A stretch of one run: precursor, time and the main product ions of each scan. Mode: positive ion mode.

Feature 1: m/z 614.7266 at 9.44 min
183.959=4, 198.101=5, 202.032=71, 203.079=17, 240.898=6, 251.018=4, 306.084=2, 307.084=3, 318.100=3, 318.990=3, 323.975=3, 326.899=3, 365.053=9, 376.056=4, 377.160=100, 378.060=19, 378.258=3, 395.116=7, 411.835=4, 428.054=3, 459.071=3, 543.147=6, 596.334=3, 596.929=3, 597.246=3, 599.272=4

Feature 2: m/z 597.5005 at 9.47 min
169.004=72, 170.037=100, 220.147=50, 266.991=43, 270.053=23, 312.804=18, 316.928=37, 374.178=26, 395.147=39, 409.209=20, 421.147=17, 441.897=17, 463.179=40, 498.866=27, 515.052=22, 526.116=23, 527.741=20, 542.303=29, 560.178=25, 560.372=21, 567.209=28, 577.178=37, 577.961=39, 578.247=52, 579.140=56, 580.463=37, 580.651=35, 581.393=22

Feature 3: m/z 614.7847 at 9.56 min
170.084=2, 185.022=3, 196.897=4, 199.024=4, 202.042=98, 203.056=24, 207.084=2, 217.115=3, 260.928=3, 265.991=3, 293.227=2, 296.147=3, 304.973=6, 306.928=5, 317.935=7, 377.121=100, 378.181=27, 379.116=5, 379.741=2, 395.111=10, 413.162=5, 436.171=3, 456.178=4, 513.959=3, 543.147=3, 597.294=5, 597.450=2, 598.053=4

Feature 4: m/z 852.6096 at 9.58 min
298.285=18, 391.991=16, 398.114=39, 399.070=37, 437.041=12, 507.075=17, 538.119=13, 561.428=11, 572.241=11, 706.454=100, 707.431=60, 708.476=18, 751.507=20, 768.241=14, 786.178=12, 790.372=16, 798.457=20, 805.647=14, 807.217=11, 808.449=16, 811.740=11, 817.477=24, 833.274=33, 834.407=21, 835.403=21, 836.178=15, 836.405=12, 850.650=13

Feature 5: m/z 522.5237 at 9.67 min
183.923=38, 184.895=4, 250.959=2, 286.959=2, 377.234=4, 378.150=2, 431.272=3, 434.022=5, 476.169=9, 476.931=2, 504.217=100, 505.100=27, 505.318=3, 505.561=3, 506.199=12

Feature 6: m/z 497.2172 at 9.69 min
228.975=2, 325.024=7, 352.939=23, 353.949=5, 371.055=100, 372.042=23, 372.943=4, 459.053=3, 477.276=3, 479.203=2

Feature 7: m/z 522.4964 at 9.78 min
183.994=25, 205.958=8, 286.145=6, 304.021=14, 325.048=3, 346.084=19, 374.991=19, 464.148=22, 504.211=100

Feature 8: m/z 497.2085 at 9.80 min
163.896=10, 253.865=58, 325.052=11, 341.022=7, 351.054=23, 352.866=34, 353.959=38, 369.059=39, 370.147=12, 370.973=100, 371.191=13, 371.899=81, 372.954=6, 425.053=36, 434.928=34, 437.116=22, 467.022=22, 477.042=4, 478.897=26, 479.110=86, 479.886=4, 480.087=24, 481.215=62, 481.367=33

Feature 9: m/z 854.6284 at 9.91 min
291.050=11, 291.951=10, 315.126=9, 334.924=14, 335.961=11, 337.178=9, 395.043=10, 396.869=9, 459.944=12, 575.218=9, 576.360=12, 602.058=12, 653.455=11, 707.421=15, 711.196=14, 712.522=9, 749.433=9, 753.249=12, 794.458=8, 795.412=10, 835.429=14, 836.533=15, 837.365=100, 837.525=14, 838.133=10, 838.392=54, 838.506=8, 852.475=93

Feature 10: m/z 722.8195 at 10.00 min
218.748=5, 254.959=6, 291.048=16, 292.085=7, 305.991=4, 316.061=4, 319.242=6, 325.023=5, 342.870=6, 404.679=6, 406.084=4, 581.096=5, 617.309=10, 618.187=8, 620.189=4, 622.490=4, 632.114=10, 638.986=5, 647.118=6, 661.422=4, 663.397=7, 676.116=5, 703.790=4, 704.414=6, 705.357=100, 705.982=6, 706.254=16, 706.445=10

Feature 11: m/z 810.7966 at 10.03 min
273.959=12, 291.038=11, 291.836=10, 309.053=10, 320.991=11, 338.085=11, 352.136=11, 352.885=14, 396.848=23, 412.772=11, 423.142=18, 441.991=12, 483.053=10, 484.180=14, 489.054=12, 596.274=16, 664.352=11, 706.522=12, 749.421=11, 773.242=14, 774.898=16, 791.321=25, 792.453=34, 793.363=100, 793.542=22, 794.270=19, 794.442=16, 794.651=10

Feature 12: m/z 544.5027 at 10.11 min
166.084=22, 172.932=10, 187.834=23, 215.960=21, 225.053=19, 225.865=6, 249.990=11, 252.897=12, 253.156=6, 271.113=10, 283.270=7, 290.147=45, 322.084=8, 375.209=10, 376.742=20, 377.092=100, 378.076=36, 379.958=8, 393.177=60, 411.112=5, 456.959=35, 501.959=16, 510.209=27, 526.119=18, 526.273=4, 528.685=25, 528.912=8, 529.180=32

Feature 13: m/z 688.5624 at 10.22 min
242.897=70, 284.991=46, 315.214=25, 375.928=27, 407.898=47, 438.116=25, 460.084=28, 471.834=37, 488.364=34, 500.303=35, 503.074=58, 529.960=45, 556.428=41, 563.379=58, 639.115=34, 643.306=23, 645.085=30, 650.525=70, 652.056=31, 662.365=25, 666.490=26, 668.272=35, 668.730=89, 669.413=97, 669.643=97, 670.319=100, 670.505=70, 672.302=72

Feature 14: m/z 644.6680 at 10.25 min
231.114=22, 276.022=22, 280.084=19, 283.710=15, 310.882=25, 312.053=33, 323.022=14, 326.803=17, 341.990=13, 406.022=28, 415.131=17, 418.997=19, 425.959=13, 437.085=14, 453.458=20, 458.799=22, 459.053=76, 459.673=15, 475.271=15, 505.366=30, 564.084=16, 585.492=34, 589.190=22, 597.428=16, 616.210=100, 624.880=22, 626.678=14, 627.253=22

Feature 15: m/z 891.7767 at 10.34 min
447.091=100, 448.050=28, 467.121=14, 468.086=5

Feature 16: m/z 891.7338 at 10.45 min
325.943=3, 386.284=3, 423.897=3, 447.085=100, 448.091=43, 449.105=40, 449.876=3, 450.111=5, 465.076=14, 466.056=8, 467.135=34, 468.114=7, 482.998=3, 523.991=4, 566.254=3, 585.138=3, 600.089=3, 636.446=3, 636.949=6, 670.397=4, 725.991=3, 807.438=4, 808.369=3, 832.533=3, 857.457=4, 860.516=3, 872.626=7, 874.528=6

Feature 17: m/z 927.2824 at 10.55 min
423.084=5, 464.203=2, 465.146=37, 466.158=14, 467.170=29, 468.169=3, 481.201=3, 483.111=100, 484.116=24

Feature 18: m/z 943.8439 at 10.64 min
353.134=12, 356.865=10, 422.977=11, 463.097=9, 464.072=10, 465.099=50, 466.108=40, 467.021=42, 468.079=11, 479.110=8, 481.052=20, 482.135=36, 483.127=100, 484.120=38, 487.033=10, 499.060=69, 500.109=36, 501.178=12, 502.114=7, 679.259=13, 703.303=9, 745.459=7, 860.376=7, 906.411=10, 924.326=21, 924.632=7, 925.490=17, 926.302=11

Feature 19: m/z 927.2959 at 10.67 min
451.087=8, 455.098=18, 464.093=8, 465.167=42, 466.021=11, 467.117=53, 468.158=35, 469.198=9, 481.062=40, 481.215=12, 482.114=19, 483.096=100, 484.065=23, 485.077=20, 487.042=33, 499.055=19, 701.061=8, 813.294=16, 814.150=10, 865.472=9, 871.463=10, 889.436=8, 890.451=8, 891.510=14, 907.432=32, 908.205=12, 908.628=14, 909.470=15

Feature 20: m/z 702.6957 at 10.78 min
259.178=2, 266.872=2, 309.026=2, 311.052=3, 328.862=4, 351.679=2, 374.081=3, 377.062=2, 396.972=6, 415.025=3, 455.022=2, 459.146=5, 485.053=6, 502.170=4, 503.081=100, 504.097=14, 592.057=2, 602.148=4, 619.106=3, 629.270=4, 644.897=2, 666.220=3, 667.180=2, 683.511=10, 683.936=3, 684.571=8, 685.188=11, 685.406=6

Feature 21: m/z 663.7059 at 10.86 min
254.960=19, 307.990=18, 370.928=30, 396.118=20, 410.023=25, 410.991=23, 430.116=16, 462.959=22, 463.986=26, 481.114=100, 483.146=41, 536.147=38, 551.169=74, 552.186=33, 566.241=27, 573.365=16, 588.368=44, 606.429=18, 607.319=89, 608.314=32, 617.272=19, 618.212=29, 619.151=39, 627.383=22, 628.398=31, 634.806=22, 645.191=52, 646.448=63

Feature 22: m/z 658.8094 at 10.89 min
216.990=6, 220.987=19, 255.116=7, 270.991=11, 329.959=14, 365.147=8, 381.178=6, 389.085=9, 392.772=9, 419.710=6, 459.055=100, 460.075=28, 516.116=5, 517.178=5, 538.335=7, 568.740=6, 595.334=6, 625.334=6, 627.341=31, 628.143=7, 628.340=6, 636.710=5, 639.159=6, 639.559=7, 640.314=17, 641.335=33, 641.523=10, 642.190=10

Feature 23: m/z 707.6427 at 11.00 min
223.959=46, 229.116=41, 234.772=45, 294.959=50, 314.898=29, 328.892=48, 349.147=29, 368.366=29, 378.054=32, 409.148=28, 429.113=30, 457.210=27, 506.198=29, 525.224=30, 533.116=38, 537.272=35, 587.342=31, 601.299=39, 614.415=44, 614.960=33, 665.311=30, 671.519=31, 674.201=100, 688.352=41, 689.357=98, 690.420=42, 691.186=28, 693.148=45

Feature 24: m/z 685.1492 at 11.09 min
282.158=6, 561.276=15, 605.337=4, 606.378=2, 631.520=5, 648.203=2, 648.468=5, 649.633=4, 650.624=2, 666.630=100, 667.636=47, 668.710=10

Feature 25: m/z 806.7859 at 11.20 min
243.994=2, 265.999=9, 283.960=3, 383.983=76, 384.971=19, 385.918=2, 401.979=3, 545.151=33, 546.146=16, 547.170=4, 591.214=8, 613.264=4, 645.239=100, 646.226=43, 647.220=8, 787.570=2, 790.511=2

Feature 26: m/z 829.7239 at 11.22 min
243.987=16, 261.992=21, 262.988=2, 399.023=4, 403.012=3, 415.901=3, 495.063=3, 523.143=2, 525.036=3, 540.541=3, 541.061=9, 542.036=5, 756.362=3, 783.537=4, 783.870=3, 784.336=100, 785.336=50, 786.182=7, 786.435=4, 794.546=3, 804.709=3, 805.732=2, 809.054=3, 810.571=8, 811.467=3, 812.393=6, 813.516=3, 827.451=5

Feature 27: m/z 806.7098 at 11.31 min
265.943=11, 377.144=10, 384.021=44, 384.946=14, 393.148=15, 447.011=8, 525.287=6, 545.074=39, 546.253=10, 569.170=9, 587.287=6, 591.215=14, 592.221=50, 613.151=27, 623.379=9, 645.227=100, 646.181=27, 647.198=8, 667.178=8, 719.350=7, 724.268=6, 771.444=7, 787.440=30, 788.158=8, 788.509=19, 789.325=9, 789.956=6, 790.420=18

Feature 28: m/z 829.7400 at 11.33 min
243.945=14, 262.113=14, 401.066=14, 410.178=15, 420.016=26, 448.995=13, 483.182=16, 484.110=12, 485.175=19, 495.126=34, 541.750=13, 573.142=14, 712.366=14, 741.359=13, 749.423=15, 750.422=12, 784.336=100, 785.251=17, 795.425=28, 797.361=20, 798.524=12, 810.420=48, 811.440=48, 811.747=12, 812.404=34, 812.578=29, 813.529=32, 827.596=15

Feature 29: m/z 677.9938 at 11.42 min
266.118=15, 329.011=60, 329.961=19, 390.936=14, 395.047=17, 430.275=11, 444.429=18, 460.899=17, 461.917=12, 462.194=25, 462.717=15, 481.030=93, 481.198=20, 482.120=70, 505.088=11, 510.991=12, 513.272=13, 517.147=15, 572.123=11, 579.194=41, 580.230=15, 596.632=11, 597.137=100, 598.214=86, 645.272=14, 659.406=15, 660.280=22, 661.332=55

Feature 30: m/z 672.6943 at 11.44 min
221.052=4, 233.866=5, 250.902=7, 264.929=9, 284.022=5, 309.041=6, 339.167=6, 341.037=5, 370.959=5, 374.209=4, 376.272=4, 389.301=6, 394.928=6, 396.184=12, 415.057=5, 416.084=4, 459.037=100, 459.807=5, 460.066=28, 462.178=6, 544.334=6, 628.395=7, 636.363=3, 637.435=4, 654.335=4, 655.362=20, 655.939=7, 656.493=12

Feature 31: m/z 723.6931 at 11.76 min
313.137=100, 314.100=15, 328.042=2, 341.000=3, 375.082=3, 392.095=2, 393.047=6, 425.079=2, 437.160=3, 443.104=3, 523.229=2, 579.268=2, 583.359=2, 599.326=5, 600.224=2, 622.287=2, 631.396=3, 640.182=2, 689.458=4, 691.300=2, 704.521=8, 705.320=9, 705.522=3, 706.572=13, 707.494=6, 721.489=12

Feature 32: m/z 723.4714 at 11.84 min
283.180=4, 313.126=100, 314.172=16, 325.991=5, 396.956=10, 438.196=6, 466.281=7, 468.148=4, 546.989=6, 550.304=6, 622.241=5, 640.261=6, 648.339=5, 651.491=5, 653.367=7, 676.278=14, 677.057=4, 677.363=11, 678.488=5, 679.352=6, 689.290=5, 704.415=9, 704.618=6, 705.224=6, 705.478=21, 706.554=13, 707.603=7, 721.405=20

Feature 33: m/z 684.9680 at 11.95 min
282.162=4, 630.463=2, 648.555=9, 649.539=5, 666.627=100, 667.590=43, 668.618=10

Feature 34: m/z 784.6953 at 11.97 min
220.105=21, 251.052=21, 375.039=59, 391.081=67, 392.063=24, 392.968=37, 393.110=21, 412.137=31, 482.196=23, 511.176=27, 527.195=28, 555.125=21, 593.278=19, 599.389=19, 612.159=30, 681.378=20, 682.459=24, 723.445=27, 727.505=20, 747.303=22, 764.492=21, 765.215=50, 765.382=35, 766.457=100, 766.770=21, 767.419=53, 768.543=43, 782.570=57

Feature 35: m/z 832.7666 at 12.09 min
283.065=51, 300.323=32, 301.138=40, 309.047=37, 349.836=32, 447.100=33, 503.020=28, 553.296=42, 577.321=43, 686.189=29, 731.375=29, 749.318=29, 750.360=35, 751.445=65, 796.460=36, 797.468=48, 812.456=30, 813.372=50, 813.561=38, 813.761=32, 814.337=31, 814.549=72, 815.222=40, 815.468=43, 816.384=41, 826.994=39, 827.511=100, 828.049=36

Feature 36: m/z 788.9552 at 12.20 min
256.893=36, 378.095=25, 393.082=44, 396.966=27, 417.997=27, 432.020=35, 433.047=72, 435.083=36, 437.067=27, 459.152=29, 497.159=27, 503.288=34, 533.077=28, 610.459=26, 645.147=39, 664.326=29, 701.274=25, 724.413=33, 745.377=27, 752.567=38, 756.599=29, 757.485=42, 769.054=25, 769.372=100, 769.599=27, 770.426=92, 771.544=100, 772.514=37

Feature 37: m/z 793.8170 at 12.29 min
367.038=27, 373.022=28, 382.067=24, 384.115=29, 434.082=32, 513.192=84, 514.173=26, 593.290=32, 601.414=29, 621.271=24, 622.435=24, 705.379=24, 706.301=31, 710.187=54, 710.388=32, 711.273=100, 712.391=63, 713.330=42, 732.371=29, 735.353=30, 751.382=43, 758.469=44, 764.527=24, 765.442=28, 774.258=77, 774.578=73, 775.510=48, 776.441=39

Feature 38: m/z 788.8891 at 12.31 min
250.928=27, 362.876=49, 375.005=40, 376.950=38, 377.150=24, 379.073=43, 393.149=28, 405.967=25, 470.928=26, 507.015=44, 510.169=25, 532.233=33, 588.178=26, 615.441=44, 659.398=35, 686.429=25, 723.656=26, 724.476=42, 725.355=27, 728.527=29, 745.330=24, 755.554=36, 769.487=95, 770.213=34, 770.487=48, 771.551=100, 772.524=36, 772.781=25

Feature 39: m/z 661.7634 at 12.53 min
339.081=2, 378.098=4, 378.960=2, 380.127=100, 381.149=26, 489.222=4, 495.119=14, 551.245=15, 578.397=2, 587.218=3, 607.296=12, 615.277=3, 616.463=3, 617.283=2, 642.578=12, 643.318=5, 643.512=3, 644.347=9, 645.491=5, 658.054=2

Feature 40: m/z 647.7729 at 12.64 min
188.960=10, 234.995=10, 290.933=14, 291.205=8, 293.071=8, 318.109=8, 347.030=17, 350.053=7, 355.166=12, 375.100=8, 385.056=38, 403.071=12, 441.110=100, 441.984=12, 451.741=8, 479.042=9, 503.117=8, 517.115=8, 535.162=10, 536.210=13, 564.312=8, 567.175=7, 587.303=7, 591.265=58, 592.317=10, 628.355=21, 629.396=16, 630.552=36

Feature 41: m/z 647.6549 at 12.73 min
205.928=7, 234.926=8, 235.877=8, 289.021=8, 291.071=10, 292.803=8, 307.022=8, 329.042=23, 385.026=60, 386.090=8, 403.235=8, 425.272=8, 441.132=100, 442.102=31, 453.960=12, 479.057=7, 567.100=10, 591.269=85, 592.238=23, 595.272=15, 600.432=9, 603.301=13, 611.420=10, 628.247=7, 629.271=9, 630.266=36, 631.294=13, 631.774=7

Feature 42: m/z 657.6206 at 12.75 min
265.091=7, 308.954=7, 330.176=5, 339.214=7, 361.172=5, 390.960=18, 392.094=4, 399.060=6, 403.195=4, 415.071=6, 445.016=12, 458.935=10, 461.038=20, 462.060=4, 462.940=6, 578.661=6, 579.203=100, 580.141=36, 581.129=17, 603.475=6, 604.441=6, 611.256=84, 612.231=28, 621.488=11, 638.596=5, 639.428=28, 640.392=7, 641.445=8

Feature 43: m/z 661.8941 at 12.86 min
284.115=28, 336.147=26, 348.147=32, 348.988=43, 359.990=24, 366.104=48, 380.120=79, 381.209=26, 407.022=31, 434.962=29, 461.164=31, 495.162=64, 531.680=32, 533.280=40, 551.165=62, 563.346=32, 588.303=35, 597.427=30, 598.304=28, 600.233=27, 601.429=30, 616.425=29, 642.527=93, 643.503=100, 644.059=29, 644.436=55, 645.417=71, 660.365=34

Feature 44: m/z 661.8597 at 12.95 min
204.022=11, 322.095=13, 350.021=12, 380.136=28, 407.168=13, 419.116=11, 456.772=10, 471.125=15, 489.087=25, 490.101=24, 495.228=28, 498.959=10, 503.022=13, 517.279=10, 535.272=11, 551.131=100, 573.366=11, 581.179=15, 598.421=38, 600.023=10, 615.358=22, 617.350=23, 628.648=11, 642.350=16, 642.653=20, 643.439=44, 644.578=10, 645.249=11

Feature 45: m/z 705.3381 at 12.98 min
248.865=24, 283.076=40, 368.092=27, 368.978=27, 422.982=28, 425.075=30, 447.095=47, 465.109=33, 475.253=49, 531.225=100, 533.276=27, 545.207=29, 559.208=27, 561.341=55, 577.240=35, 587.284=42, 603.281=57, 615.374=53, 616.350=47, 643.362=26, 657.363=71, 658.286=26, 685.339=76, 686.396=57, 687.496=81, 688.420=70, 688.639=26, 703.496=63

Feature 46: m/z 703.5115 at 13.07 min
334.995=34, 365.002=27, 377.128=45, 420.150=32, 431.077=24, 444.139=32, 477.152=27, 523.399=34, 531.173=97, 532.196=28, 532.390=26, 558.377=41, 572.241=50, 573.504=21, 603.344=21, 617.336=41, 632.209=22, 642.464=22, 665.580=28, 666.122=21, 667.459=35, 683.580=65, 684.451=94, 685.413=65, 685.700=26, 686.483=34, 687.373=68, 701.473=100

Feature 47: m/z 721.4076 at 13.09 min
255.241=18, 322.180=16, 380.960=22, 397.132=68, 407.071=16, 437.155=37, 463.143=29, 465.105=22, 466.132=21, 533.246=34, 561.320=27, 575.395=22, 586.224=17, 589.196=19, 634.277=16, 637.621=37, 649.382=20, 661.475=24, 673.476=16, 675.482=16, 677.380=22, 683.422=17, 686.420=23, 687.414=23, 690.426=28, 701.401=100, 702.451=43, 719.424=64

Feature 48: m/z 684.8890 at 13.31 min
282.151=7, 648.583=10, 649.609=3, 666.648=100, 667.613=48, 668.631=10

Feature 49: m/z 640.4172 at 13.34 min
212.897=7, 283.114=100, 284.163=21, 298.972=10, 311.101=67, 311.915=5, 312.127=12, 337.960=15, 340.991=5, 349.147=6, 384.051=9, 425.991=6, 454.987=6, 457.990=6, 468.016=6, 470.210=5, 486.022=5, 502.303=5, 508.461=9, 513.990=7, 582.392=9, 583.304=5, 595.069=18, 605.240=8, 622.107=5, 622.486=9, 623.396=21, 638.610=24

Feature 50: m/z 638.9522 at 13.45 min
283.139=100, 284.150=19, 311.155=100, 312.118=16, 328.172=2, 356.184=6

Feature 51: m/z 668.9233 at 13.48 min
283.134=96, 284.091=15, 311.140=100, 312.135=22, 313.163=5, 320.804=2, 333.035=8, 335.026=6, 386.018=3, 391.083=4, 555.351=2, 613.275=2, 649.522=2

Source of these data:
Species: Fungi
Acquired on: amaZon X
Preparation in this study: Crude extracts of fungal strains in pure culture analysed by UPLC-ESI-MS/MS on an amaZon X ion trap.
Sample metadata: material: crude extract of pure fungal culture; method: UPLC-ESI-MS/MS, amaZon X; setting: root endosphere isolate
Study: Metabolomics-based chemotaxonomy of root endophytic fungi - UPLC-ESI-MS/MS dataset
Keywords: Endophytes, Fungi
Accession: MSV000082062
